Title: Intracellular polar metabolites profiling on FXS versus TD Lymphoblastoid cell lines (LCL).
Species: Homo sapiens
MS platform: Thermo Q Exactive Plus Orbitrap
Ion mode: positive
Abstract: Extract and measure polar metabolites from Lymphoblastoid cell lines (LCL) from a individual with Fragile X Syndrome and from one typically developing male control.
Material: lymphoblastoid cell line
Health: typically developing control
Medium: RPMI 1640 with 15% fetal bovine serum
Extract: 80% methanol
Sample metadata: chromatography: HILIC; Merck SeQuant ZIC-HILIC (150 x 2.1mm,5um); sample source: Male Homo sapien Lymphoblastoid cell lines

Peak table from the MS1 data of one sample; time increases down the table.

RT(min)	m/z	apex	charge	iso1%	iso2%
5.03	129.102	2.8e5	-	-	-
5.03	172.097	5.9e4	-	-	-
5.03	206.040	4.8e4	-	-	-
5.03	120.065	3.9e4	-	-	-
5.03	265.139	3.9e4	-	-	-
5.03	212.033	3.6e4	-	-	-
5.06	128.954	4.3e5	-	-	-
5.06	159.028	2.4e5	-	-	-
5.06	206.025	1.9e5	-	-	-
5.06	103.076	1.7e5	-	-	-
5.06	104.111	1.6e5	-	-	-
5.06	144.065	8.4e4	-	-	-
5.06	266.053	5.8e4	-	-	-
5.06	139.098	5.5e4	-	-	-
5.06	124.076	5.2e4	-	-	-
5.06	252.048	5.1e4	-	-	-
5.06	165.112	4.6e4	-	-	-
5.06	104.098	4.6e4	-	-	-
5.06	226.165	4.6e4	-	-	-
5.06	147.102	4.5e4	-	-	-
5.06	143.081	4.4e4	-	-	-
5.06	188.092	4.1e4	-	-	-
5.06	104.117	4.0e4	-	-	-
5.06	160.116	4.0e4	-	-	-
5.06	167.118	3.9e4	-	-	-
5.06	186.944	3.5e4	-	-	-
5.06	160.901	3.5e4	-	-	-
5.06	184.133	3.4e4	-	-	-
5.06	148.133	3.2e4	-	-	-
5.06	122.060	3.2e4	-	-	-
5.06	168.946	3.1e4	-	-	-
5.06	162.128	3.1e4	-	-	-
5.06	556.441	2.9e4	-	-	-
5.08	250.080	1.9e5	1	16	-
5.08	275.146	7.1e4	-	-	-
5.08	160.133	3.2e4	-	-	-
5.08	146.154	3.2e4	-	-	-
5.10	147.113	9.1e4	-	-	-
5.10	175.002	5.2e4	-	-	-
5.10	84.064	3.7e4	-	-	-
5.10	105.045	3.7e4	-	-	-
5.10	173.078	3.1e4	-	-	-
5.13	178.086	1.2e5	-	-	-
5.13	186.076	5.9e4	-	-	-
5.13	146.027	5.2e4	-	-	-
5.15	103.123	2.0e5	-	-	-
5.15	203.103	1.9e5	-	-	-
5.15	445.164	1.3e5	-	-	-
5.15	228.137	9.0e4	-	-	-
5.15	164.038	7.5e4	-	-	-
5.15	205.062	7.3e4	-	-	-
5.15	142.123	5.6e4	-	-	-
5.15	262.165	5.5e4	-	-	-
5.15	201.123	4.7e4	-	-	-
5.15	164.143	4.4e4	-	-	-
5.15	102.055	4.2e4	-	-	-
5.18	183.080	3.9e5	-	-	-
5.18	236.073	8.9e4	-	-	-
5.18	142.948	5.0e4	-	-	-
5.18	305.157	3.8e4	-	-	-
5.18	115.050	3.6e4	-	-	-
5.18	168.066	3.6e4	-	-	-
5.18	73.085	3.3e4	-	-	-
5.20	216.058	6.6e4	-	-	-
5.20	104.114	3.6e4	-	-	-
5.20	213.138	3.5e4	-	-	-
5.20	231.134	3.5e4	-	-	-
5.20	188.128	3.4e4	-	-	-
5.20	146.165	3.1e4	-	-	-
5.20	185.111	2.8e4	-	-	-
5.22	176.066	1.4e5	-	-	-
5.22	236.124	4.5e4	-	-	-
5.22	141.102	4.3e4	-	-	-
5.22	161.111	3.7e4	-	-	-
5.22	106.053	2.9e4	-	-	-
5.22	223.180	2.6e4	-	-	-
5.25	228.098	1.7e5	-	-	-
5.25	162.112	7.2e4	-	-	-
5.25	132.111	6.2e4	-	-	-
5.25	212.084	5.0e4	-	-	-
5.25	139.087	4.4e4	-	-	-
5.25	348.174	4.2e4	-	-	-
5.25	157.061	3.8e4	-	-	-
5.25	194.102	3.8e4	-	-	-
5.25	132.088	3.6e4	-	-	-
5.25	209.069	2.9e4	-	-	-
5.25	215.139	2.5e4	-	-	-
5.27	172.116	1.9e5	-	-	-
5.27	198.060	1.5e5	-	-	-
5.27	183.113	7.7e4	-	-	-
5.27	353.210	7.3e4	-	-	-
5.27	132.109	5.8e4	-	-	-
5.27	86.099	5.8e4	-	-	-
5.27	133.101	5.6e4	-	-	-
5.27	133.108	3.4e4	-	-	-
5.27	196.126	3.0e4	-	-	-
5.27	132.053	2.8e4	-	-	-
5.27	788.615	2.7e4	-	-	-
5.30	132.097	1.2e5	-	-	-
5.30	235.090	4.1e4	-	-	-
5.30	213.196	3.9e4	-	-	-
5.30	189.087	3.6e4	-	-	-
5.32	106.086	2.8e5	-	-	-
5.32	163.054	1.2e5	-	-	-
5.32	132.095	6.3e4	-	-	-
5.32	217.118	3.0e4	-	-	-
5.32	429.279	2.2e4	-	-	-
5.35	284.197	2.0e5	-	-	-
5.35	158.081	1.9e5	-	-	-
5.35	168.077	9.2e4	-	-	-
5.35	319.054	9.0e4	-	-	-
5.35	132.117	3.6e4	-	-	-
5.35	217.159	3.6e4	-	-	-
5.35	164.930	3.3e4	-	-	-
5.35	394.352	3.1e4	-	-	-
5.37	124.087	1.5e5	-	-	-
5.37	219.174	5.9e4	-	-	-
5.37	168.123	5.1e4	-	-	-
5.37	262.111	5.1e4	-	-	-
5.37	194.048	3.8e4	-	-	-
5.37	159.100	3.4e4	-	-	-
5.37	230.175	2.3e4	-	-	-
5.39	186.087	9.4e4	-	-	-
5.39	175.108	4.5e4	-	-	-
5.39	192.944	4.5e4	-	-	-
5.39	148.993	4.4e4	-	-	-
5.39	124.112	3.7e4	-	-	-
5.39	404.032	3.6e4	-	-	-
5.42	151.144	3.4e5	-	-	-
5.42	162.149	1.7e5	-	-	-
5.42	107.967	1.7e5	-	-	-
5.42	264.155	1.4e5	-	-	-
5.42	202.071	8.2e4	-	-	-
5.42	210.124	4.6e4	-	-	-
5.42	105.113	3.8e4	-	-	-
5.42	226.122	3.5e4	-	-	-
5.42	187.144	3.2e4	-	-	-
5.44	184.060	1.2e5	-	-	-
5.44	195.138	3.5e4	-	-	-
5.44	236.149	2.9e4	-	-	-
5.47	115.087	1.7e5	-	-	-
5.47	306.227	1.5e5	-	-	-
5.47	198.087	9.9e4	-	-	-
5.47	186.008	7.3e4	-	-	-
5.47	169.122	4.7e4	-	-	-
5.47	169.097	4.3e4	-	-	-
5.47	240.142	4.3e4	-	-	-
5.47	70.066	3.4e4	-	-	-
5.49	85.029	1.6e5	-	-	-
5.49	258.991	8.5e4	-	-	-
5.49	181.155	8.3e4	-	-	-
5.49	227.102	8.2e4	-	-	-
5.49	106.090	7.9e4	-	-	-
5.49	292.073	7.7e4	-	-	-
5.49	208.100	6.4e4	-	-	-
5.49	138.091	5.4e4	-	-	-
5.49	145.049	5.4e4	-	-	-
5.49	286.237	5.1e4	-	-	-
5.49	165.068	4.3e4	-	-	-
5.49	209.154	4.1e4	-	-	-
5.49	496.420	4.0e4	-	-	-
5.51	269.088	1.9e5	-	-	-
5.51	332.096	1.0e5	-	-	-
5.51	186.112	6.2e4	-	-	-
5.51	106.081	5.1e4	-	-	-
5.51	174.112	4.6e4	-	-	-
5.51	187.108	4.2e4	-	-	-
5.54	261.088	4.0e5	-	-	-
5.54	190.107	2.4e5	-	-	-
5.54	277.062	1.1e5	-	-	-
5.54	201.087	5.6e4	-	-	-
5.56	80.050	8.7e4	-	-	-
5.56	313.176	7.3e4	-	-	-
5.56	107.084	7.1e4	-	-	-
5.56	412.155	4.9e4	-	-	-
5.58	193.155	4.0e5	-	-	-
5.58	173.128	3.0e5	-	-	-
5.58	307.044	2.2e5	-	-	-
5.58	303.056	1.3e5	-	-	-
5.58	215.040	8.7e4	-	-	-
5.58	128.082	7.1e4	-	-	-
5.58	154.134	6.4e4	-	-	-
5.58	193.095	6.3e4	-	-	-
5.61	118.093	3.7e5	-	-	-
5.61	118.127	3.6e5	-	-	-
5.61	325.038	2.4e5	-	-	-
5.61	324.140	8.6e4	-	-	-
5.61	365.105	7.5e4	-	-	-
5.61	261.121	5.9e4	-	-	-
5.63	221.034	1.7e5	-	-	-
5.63	213.123	1.3e5	-	-	-
5.63	526.431	1.1e5	-	-	-
5.63	117.775	9.8e4	-	-	-
5.63	118.399	8.3e4	-	-	-
5.63	149.096	7.0e4	-	-	-
5.63	155.118	5.7e4	-	-	-
5.63	171.138	5.0e4	-	-	-
5.66	385.101	1.3e5	-	-	-
5.66	176.139	1.3e5	-	-	-
5.66	117.465	1.3e5	-	-	-
